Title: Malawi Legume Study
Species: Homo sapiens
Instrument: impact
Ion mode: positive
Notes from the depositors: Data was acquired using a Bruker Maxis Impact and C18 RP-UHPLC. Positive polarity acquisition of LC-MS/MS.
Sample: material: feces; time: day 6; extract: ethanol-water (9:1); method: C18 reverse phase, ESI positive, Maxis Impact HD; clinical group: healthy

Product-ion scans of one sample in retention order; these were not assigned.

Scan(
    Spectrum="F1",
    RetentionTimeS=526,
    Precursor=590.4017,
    peak_list=[(590.4010, 999), (587.5477, 947), (588.5552, 554), (233.1748, 139), (117.0897, 138), (81.0286, 135), (247.8275, 117), (226.9509, 89), (588.3808, 87), (186.1236, 78), (585.8146, 77), (215.1462, 73), (305.8519, 70), (371.2351, 69), (588.8839, 61), (157.1220, 60), (184.8913, 60), (310.3140, 60), (588.4268, 58), (553.8461, 56), (234.1813, 53), (408.2750, 50), (255.0278, 46), (437.3715, 45), (585.1760, 45), (587.3233, 45)]
)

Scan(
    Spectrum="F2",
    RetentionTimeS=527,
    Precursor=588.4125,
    peak_list=[(117.0908, 999), (215.1441, 990), (157.1075, 706), (233.1772, 672), (175.1306, 637), (273.1866, 620), (81.0325, 543), (299.1419, 543), (128.9395, 474), (186.1258, 431), (521.0280, 422), (586.4164, 379), (472.1059, 362), (300.1412, 353), (99.0789, 344), (565.8939, 336), (325.2299, 310), (360.2496, 310), (235.9635, 301), (389.2603, 301), (585.4662, 301), (313.2043, 293)]
)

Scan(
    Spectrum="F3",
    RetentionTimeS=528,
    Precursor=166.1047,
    peak_list=[(124.0865, 999), (125.0865, 123), (84.0421, 63), (83.0584, 60), (150.0641, 59), (107.0574, 51), (138.0508, 37)]
)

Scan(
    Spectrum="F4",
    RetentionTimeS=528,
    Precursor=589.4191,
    peak_list=[(587.5477, 999), (117.0898, 156), (186.1219, 117), (81.0304, 93), (175.1312, 61), (195.9709, 55), (260.1772, 55), (215.1457, 54), (244.1781, 50), (255.1572, 48), (233.1766, 45), (159.1356, 43), (215.1157, 43), (302.2055, 42), (311.2907, 42), (312.1825, 38), (496.8526, 38), (582.7368, 38), (352.8227, 36), (184.8862, 34), (408.7613, 33)]
)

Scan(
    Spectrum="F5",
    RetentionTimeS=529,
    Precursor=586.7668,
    peak_list=[(117.0888, 999), (247.8294, 858), (244.1684, 474), (583.3745, 383), (175.1384, 363), (115.0778, 313), (583.4652, 278), (186.1370, 267), (299.1360, 252), (331.2313, 252), (562.8172, 242), (313.1981, 237), (215.1438, 232), (233.1707, 227), (284.8083, 222), (282.2793, 217), (566.4341, 217), (447.2941, 212), (273.1888, 207), (504.5364, 197)]
)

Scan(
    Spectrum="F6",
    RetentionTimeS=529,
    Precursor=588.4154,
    peak_list=[(186.1252, 999), (117.0899, 930), (81.0308, 715), (215.1498, 441), (233.1758, 413), (371.2376, 340), (175.1297, 316), (157.0995, 295), (247.8284, 250), (352.8081, 243), (325.2222, 219), (286.8580, 215), (267.8507, 201), (418.7928, 201), (305.8707, 194), (267.1802, 191), (585.4561, 191), (553.9932, 184), (292.2017, 180), (244.1701, 174), (273.1829, 170), (332.7358, 170)]
)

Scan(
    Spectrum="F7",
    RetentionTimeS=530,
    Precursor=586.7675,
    peak_list=[(81.0300, 999), (247.8248, 948), (186.1288, 833), (439.7929, 819), (371.2415, 807), (175.1335, 768), (503.3036, 743), (184.8914, 692), (273.1909, 653), (195.9675, 628), (115.0734, 615), (496.3223, 615), (299.1422, 577), (563.3805, 563), (117.0896, 525), (583.4134, 525), (215.1453, 512), (229.8095, 512), (583.8969, 512), (235.1633, 500), (267.1730, 500), (233.1745, 474), (494.8929, 474)]
)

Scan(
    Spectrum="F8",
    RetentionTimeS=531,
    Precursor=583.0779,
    peak_list=[(215.1444, 999), (117.0860, 847), (115.0764, 683), (177.1244, 658), (299.1303, 582), (255.1600, 556), (267.1797, 556), (186.1193, 544), (248.1436, 519), (170.0266, 480), (372.7411, 455), (203.1272, 443), (224.1476, 443), (505.3261, 443), (581.3217, 443), (229.1556, 430), (272.1836, 430), (93.0672, 417), (157.1183, 417), (242.8482, 417), (313.9370, 417), (491.2515, 417), (293.7016, 405), (429.2876, 405), (274.1918, 379), (107.9696, 367), (513.9402, 367), (559.3392, 367), (581.3537, 367), (200.8619, 354), (579.9156, 354), (117.0611, 341), (211.0529, 341), (409.2720, 341), (535.5073, 341), (500.9909, 329)]
)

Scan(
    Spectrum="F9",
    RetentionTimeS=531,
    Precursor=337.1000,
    peak_list=[(169.0380, 999), (209.0692, 946), (198.9911, 841), (85.1003, 789), (153.0782, 762), (168.0643, 657), (150.0644, 631), (149.0241, 605), (190.0472, 578), (172.0824, 552), (191.0278, 552), (214.1133, 552), (295.1613, 500), (249.0334, 447), (277.1363, 447)]
)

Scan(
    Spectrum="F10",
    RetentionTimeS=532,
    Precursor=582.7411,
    peak_list=[(195.9679, 999), (184.8895, 974), (117.0902, 924), (157.1028, 837), (229.1413, 700), (559.3422, 662), (183.1386, 649), (118.0937, 637), (87.0429, 612), (186.1257, 587), (244.1610, 587), (282.2592, 537), (252.1091, 487), (579.3450, 437), (233.1466, 425), (508.9444, 425), (458.3067, 412), (579.9833, 412), (418.2912, 400), (285.8096, 387), (280.3048, 375), (81.0279, 362), (175.1271, 362), (242.8442, 362), (258.1690, 362), (497.3424, 362), (177.1624, 350), (190.9038, 350), (343.7668, 350), (416.0167, 350), (190.9706, 337), (264.2381, 337), (408.9556, 337), (415.2083, 337), (253.1436, 325), (253.1633, 325)]
)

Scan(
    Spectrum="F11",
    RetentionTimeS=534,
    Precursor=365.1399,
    peak_list=[(365.1378, 999), (90.9735, 225), (226.9510, 191), (158.9651, 142), (184.8898, 98), (363.1676, 98), (168.0408, 88), (209.0455, 84), (159.9758, 82), (99.0385, 70), (193.0883, 56), (320.8610, 56), (83.0856, 54), (265.2694, 54), (96.0855, 46), (250.9006, 46), (240.0959, 44), (303.1156, 44), (159.1145, 42), (180.0563, 42), (266.0828, 42), (363.2438, 40), (136.0061, 38), (198.9934, 38), (238.0979, 38), (291.1533, 38), (296.9015, 38), (252.8605, 36), (161.0754, 34), (215.0816, 34), (216.9193, 34), (323.1686, 34), (192.0685, 32), (240.1438, 32), (318.8760, 32)]
)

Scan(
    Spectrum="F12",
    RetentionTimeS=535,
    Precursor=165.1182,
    peak_list=[(124.0868, 999), (148.0863, 222), (149.0946, 46), (123.0848, 36), (144.0246, 35)]
)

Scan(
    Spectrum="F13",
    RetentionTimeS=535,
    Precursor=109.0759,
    peak_list=[(109.0757, 999), (88.0067, 33)]
)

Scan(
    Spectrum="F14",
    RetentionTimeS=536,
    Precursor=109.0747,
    peak_list=[(109.0765, 999), (88.0047, 74)]
)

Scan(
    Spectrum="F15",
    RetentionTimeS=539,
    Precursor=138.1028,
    peak_list=[(138.1023, 999), (116.9614, 62)]
)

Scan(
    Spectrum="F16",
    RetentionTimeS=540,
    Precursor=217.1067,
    peak_list=[(217.1045, 999), (80.9466, 221), (90.9791, 126), (189.1067, 55), (151.9281, 47), (203.0884, 43), (145.0835, 39), (175.1074, 37), (156.0096, 36), (158.0704, 36), (82.9447, 34)]
)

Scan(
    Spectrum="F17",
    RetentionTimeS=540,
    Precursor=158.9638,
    peak_list=[(90.9758, 999), (117.9599, 145), (90.9551, 63)]
)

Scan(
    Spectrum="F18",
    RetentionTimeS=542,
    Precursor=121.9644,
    peak_list=[(121.9623, 999), (103.9558, 197)]
)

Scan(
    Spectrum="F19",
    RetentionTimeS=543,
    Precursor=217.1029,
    peak_list=[(217.1048, 999), (80.9480, 438), (82.9417, 142), (135.1163, 120), (215.1855, 85), (141.0643, 72), (135.0861, 61), (148.0086, 61), (80.9068, 59), (136.8318, 53), (158.0510, 51), (134.0746, 45)]
)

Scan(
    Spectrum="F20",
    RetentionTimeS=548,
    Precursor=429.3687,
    peak_list=[(429.3734, 999), (427.3049, 939), (165.0871, 337), (90.9755, 304), (226.9534, 225), (427.2692, 182), (177.0905, 151), (163.1064, 98), (427.2333, 90), (195.1412, 71), (149.1003, 69), (297.1605, 69), (427.3532, 65), (119.0883, 63), (165.0551, 63), (264.1069, 63), (122.9802, 55), (182.8936, 55), (160.0836, 53), (224.0341, 51), (295.1143, 51), (127.0731, 49), (247.1627, 49), (383.2373, 49), (397.1762, 49), (178.0145, 47), (394.2690, 47), (185.8888, 45), (207.0996, 45), (234.1504, 45), (311.1465, 45), (388.1194, 45), (191.0986, 43), (233.0255, 43), (385.3473, 43), (133.0869, 41)]
)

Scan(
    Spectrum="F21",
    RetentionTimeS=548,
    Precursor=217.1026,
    peak_list=[(217.1055, 999), (80.9452, 199), (90.9765, 199), (148.9343, 52), (98.9550, 36), (201.1072, 32), (148.9736, 31), (82.9302, 24), (124.0871, 22), (131.9591, 22), (177.0836, 22), (198.1263, 20)]
)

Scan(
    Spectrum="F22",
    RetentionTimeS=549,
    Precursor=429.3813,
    peak_list=[(429.3768, 999), (427.3012, 620), (165.0931, 522), (158.9647, 242), (205.1175, 137), (90.9727, 126), (177.0882, 118), (226.9477, 113), (175.1097, 105), (191.1033, 98), (317.2385, 86), (427.2046, 79), (165.0626, 77), (139.0720, 73), (163.0989, 66), (187.1187, 66), (85.0994, 64), (152.0887, 64), (149.0966, 62), (293.9059, 62), (414.3422, 62), (339.2623, 60), (99.1172, 58), (362.9390, 58), (427.3531, 58), (104.0054, 51), (133.1038, 51), (291.3021, 51), (167.0679, 47), (173.1284, 47), (426.1013, 47), (99.0391, 45), (109.1027, 45), (194.0293, 43), (255.1129, 43), (408.0253, 43)]
)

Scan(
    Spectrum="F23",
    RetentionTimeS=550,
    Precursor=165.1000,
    peak_list=[(124.0865, 999), (148.0882, 124), (83.0576, 67), (125.0745, 52), (124.0356, 51), (123.0992, 49), (126.0785, 45), (149.0866, 43), (108.0528, 36), (124.0577, 36), (147.0903, 34), (107.0498, 31)]
)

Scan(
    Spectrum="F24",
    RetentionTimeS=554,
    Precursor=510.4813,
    peak_list=[(264.2703, 999), (492.4761, 662), (236.2369, 470), (493.4813, 324), (474.4651, 194), (282.2780, 181), (265.2674, 131), (311.1780, 81), (492.4092, 79), (237.2415, 77), (90.9750, 76), (224.2449, 74), (294.1348, 66), (475.4730, 65), (383.1818, 59), (236.1679, 57), (508.5454, 57), (491.6606, 53), (171.1003, 52), (184.8877, 52), (193.1183, 52), (310.0945, 52), (378.3179, 52), (390.9781, 52), (263.9611, 50), (321.0779, 50), (406.9193, 50), (415.8402, 50), (494.4781, 50), (98.1037, 48), (235.9651, 48), (238.1476, 48), (369.2262, 48), (508.5852, 46), (508.9503, 46), (270.3250, 44)]
)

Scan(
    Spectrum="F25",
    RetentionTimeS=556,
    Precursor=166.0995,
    peak_list=[(166.0979, 999), (124.0865, 683), (148.0906, 45), (125.0740, 37), (125.0919, 30), (81.0410, 26), (84.0444, 26), (123.0561, 25), (124.0656, 24), (149.0906, 24), (83.0589, 21), (107.0605, 21)]
)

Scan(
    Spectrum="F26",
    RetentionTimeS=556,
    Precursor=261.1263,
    peak_list=[(261.1295, 999), (90.9769, 209), (259.0883, 159), (232.1146, 115), (259.1245, 112), (218.1305, 109), (148.0909, 93), (158.9639, 72), (246.1404, 68), (186.0496, 65), (126.0248, 62), (162.0512, 62), (133.1045, 53)]
)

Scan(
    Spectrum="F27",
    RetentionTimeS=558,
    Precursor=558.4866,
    peak_list=[(87.0432, 999), (558.4918, 653), (226.9488, 561), (556.3664, 561), (158.9647, 507), (168.0369, 369), (123.0421, 361), (295.8920, 346), (556.4407, 307), (179.0662, 292), (193.0907, 261), (540.6978, 254), (256.9614, 223), (346.9848, 223), (431.8118, 215), (509.1421, 215), (325.1602, 207), (478.9536, 207), (175.0367, 192), (362.0190, 192), (184.8879, 184), (307.1873, 184), (157.1216, 177), (446.7157, 177), (447.3772, 177), (507.8243, 177), (540.0845, 177), (193.1422, 169), (218.9320, 169), (446.9106, 169), (492.8017, 169), (555.2702, 169), (123.0795, 161), (218.9091, 161), (555.4408, 161)]
)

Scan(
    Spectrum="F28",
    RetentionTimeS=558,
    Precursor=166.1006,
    peak_list=[(166.0974, 999), (124.0867, 803), (148.0873, 42), (125.0883, 39), (83.0577, 38), (107.0633, 34), (125.0721, 33), (111.0640, 25), (124.0522, 25)]
)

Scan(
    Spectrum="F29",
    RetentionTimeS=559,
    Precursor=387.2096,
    peak_list=[(385.2672, 999), (183.0673, 312), (385.1838, 282), (148.0100, 252), (191.0156, 247), (87.9762, 237), (147.0144, 227), (252.8749, 222), (82.9441, 188), (169.0348, 183), (182.8907, 168), (343.0799, 168), (283.1580, 163), (124.9364, 148), (80.9467, 143), (171.0357, 143), (185.8930, 143), (218.9241, 138), (251.9131, 138), (271.3172, 138), (341.4145, 138), (361.1665, 138), (317.1682, 134), (90.9753, 124), (155.9621, 124), (205.0480, 124), (342.0378, 124), (216.9232, 119), (270.9017, 119), (162.9079, 114), (213.9843, 114), (253.9254, 114), (260.1161, 109), (177.0098, 99), (321.8730, 99), (382.8684, 94)]
)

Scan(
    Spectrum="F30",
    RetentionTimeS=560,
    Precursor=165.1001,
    peak_list=[(124.0866, 999), (148.0860, 185), (125.0774, 163), (83.0597, 148), (107.0573, 73), (109.8535, 60), (123.0924, 60), (149.0691, 52), (147.0897, 39), (123.0754, 36)]
)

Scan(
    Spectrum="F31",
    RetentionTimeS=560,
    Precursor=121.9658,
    peak_list=[(121.9657, 999), (81.0693, 179), (94.0631, 125)]
)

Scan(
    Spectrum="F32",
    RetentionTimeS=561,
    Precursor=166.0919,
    peak_list=[(124.0866, 999), (125.0835, 190), (148.0871, 107), (83.0566, 80), (107.0604, 80), (84.0448, 63), (81.0431, 45), (88.0541, 38), (150.0931, 33)]
)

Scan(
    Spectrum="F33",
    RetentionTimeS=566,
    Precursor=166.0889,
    peak_list=[(124.0866, 999), (107.0584, 156), (125.0842, 103), (137.1107, 48), (149.0777, 37)]
)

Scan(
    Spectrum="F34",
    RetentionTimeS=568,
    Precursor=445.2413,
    peak_list=[(443.3326, 999), (445.2433, 812), (195.9680, 120), (443.2236, 117), (174.0131, 105), (101.0678, 99), (329.0457, 99), (331.2323, 93), (336.9995, 93), (123.0651, 88), (240.9574, 85), (252.1785, 85), (331.9524, 85), (181.0862, 82), (400.2196, 82), (443.2648, 82), (206.8707, 79), (285.1094, 79), (333.9500, 79), (90.9779, 76), (311.1393, 76), (311.8372, 76), (442.8382, 76), (320.8672, 73), (195.0753, 70), (371.2225, 70), (263.9615, 67), (299.1563, 67), (87.9753, 64), (169.9917, 64), (224.1114, 64), (293.0547, 64), (309.1326, 64), (132.9860, 61), (197.0791, 61), (329.2344, 61)]
)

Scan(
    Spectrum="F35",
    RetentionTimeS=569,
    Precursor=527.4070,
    peak_list=[(527.4046, 999), (327.2302, 754), (245.1514, 488), (525.2990, 327), (328.2279, 212), (190.8873, 100), (451.1739, 95), (264.2661, 93), (226.9409, 82), (299.1866, 78), (251.1293, 76), (525.3454, 76), (204.9249, 69), (221.1596, 69), (224.0913, 69), (251.2617, 63), (173.0813, 61), (147.0105, 56), (357.2794, 54), (254.9180, 52), (328.1390, 52), (333.9352, 52), (152.9675, 50), (184.8430, 50), (207.0948, 50), (217.1964, 50), (269.2746, 50), (388.8557, 50), (524.4387, 50), (225.1864, 48), (337.1626, 48), (353.2861, 48), (414.9516, 48), (525.4402, 48), (123.0772, 46), (245.0300, 46)]
)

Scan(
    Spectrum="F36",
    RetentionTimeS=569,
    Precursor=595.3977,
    peak_list=[(527.4077, 999), (595.3935, 540), (528.4059, 299), (327.2192, 241), (593.3646, 231), (245.1519, 194), (331.9489, 184), (593.3224, 180), (328.2257, 166), (527.3532, 143), (310.3184, 139), (504.9227, 136), (246.1543, 129), (80.9502, 126), (277.1745, 126), (237.1096, 119), (193.0201, 116), (529.4141, 116), (327.1431, 112), (359.2202, 109), (550.2812, 102), (311.2907, 99), (236.9777, 95), (283.1024, 95), (151.9853, 92), (291.0977, 92), (368.8747, 92), (461.1872, 92), (592.5125, 92), (271.1467, 88), (593.8709, 88), (197.0640, 85), (388.8405, 85), (265.1056, 82), (541.2227, 82), (139.0742, 78)]
)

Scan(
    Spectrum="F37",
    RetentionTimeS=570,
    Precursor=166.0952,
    peak_list=[(124.0867, 999), (166.0975, 863), (149.0845, 52), (125.0883, 51), (83.0642, 48), (122.0679, 32)]
)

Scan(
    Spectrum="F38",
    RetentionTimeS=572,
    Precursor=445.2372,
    peak_list=[(445.2426, 999), (443.3357, 674), (443.2939, 249), (137.0591, 132), (399.2397, 115), (400.2627, 82), (389.1680, 80), (276.0330, 65), (331.9532, 63), (375.0841, 63), (443.2301, 63), (184.8906, 61), (206.8770, 61), (237.1536, 57), (331.2598, 52), (125.0201, 48), (241.1393, 44), (301.0112, 44), (337.1003, 44), (244.9595, 42), (107.9658, 40), (227.1706, 40), (242.1075, 40), (302.2332, 40), (357.1891, 40), (353.2610, 38), (162.9036, 36), (172.9759, 36), (190.0166, 36), (359.0341, 36), (413.1815, 36), (149.0263, 34), (158.9597, 34), (225.0700, 34), (233.0252, 34), (321.0685, 34)]
)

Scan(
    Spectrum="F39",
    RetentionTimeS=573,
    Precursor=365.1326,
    peak_list=[(365.1348, 999), (226.9519, 265), (184.8882, 126), (158.9615, 100), (90.9780, 75), (221.1052, 52), (244.1098, 52), (252.8747, 52), (223.1301, 51), (250.1184, 51), (363.2367, 51), (228.9518, 49), (161.1432, 47), (363.1606, 47), (231.1202, 46), (277.1882, 46), (363.2172, 46), (227.9595, 44), (209.1155, 41), (318.1945, 41), (154.9884, 40), (253.9266, 37), (98.0596, 35), (148.0076, 34), (211.0935, 34), (227.0363, 32), (269.1021, 32), (307.1335, 32), (321.2068, 32), (127.0254, 31), (280.9567, 31), (291.1404, 31), (147.0978, 29), (279.0012, 29), (347.1770, 29), (231.0588, 28)]
)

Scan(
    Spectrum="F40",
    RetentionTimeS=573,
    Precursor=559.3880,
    peak_list=[(226.9538, 999), (557.2718, 584), (557.4833, 430), (158.9660, 423), (516.3253, 307), (556.3641, 307), (101.0694, 300), (515.3237, 292), (90.9791, 284), (203.1273, 277), (557.3600, 277), (195.9703, 269), (290.9408, 269), (287.1654, 261), (258.1451, 246), (147.0098, 231), (162.9969, 231), (297.8143, 231), (463.4070, 231), (285.8108, 223), (354.9131, 223), (352.7972, 215), (91.0824, 207), (205.0902, 207), (226.8684, 207), (249.1953, 207), (297.8837, 207), (302.8807, 207), (420.0492, 207), (148.0047, 200), (123.0376, 192), (223.0982, 192), (555.0078, 192), (245.2337, 184), (390.9549, 184), (556.2595, 184)]
)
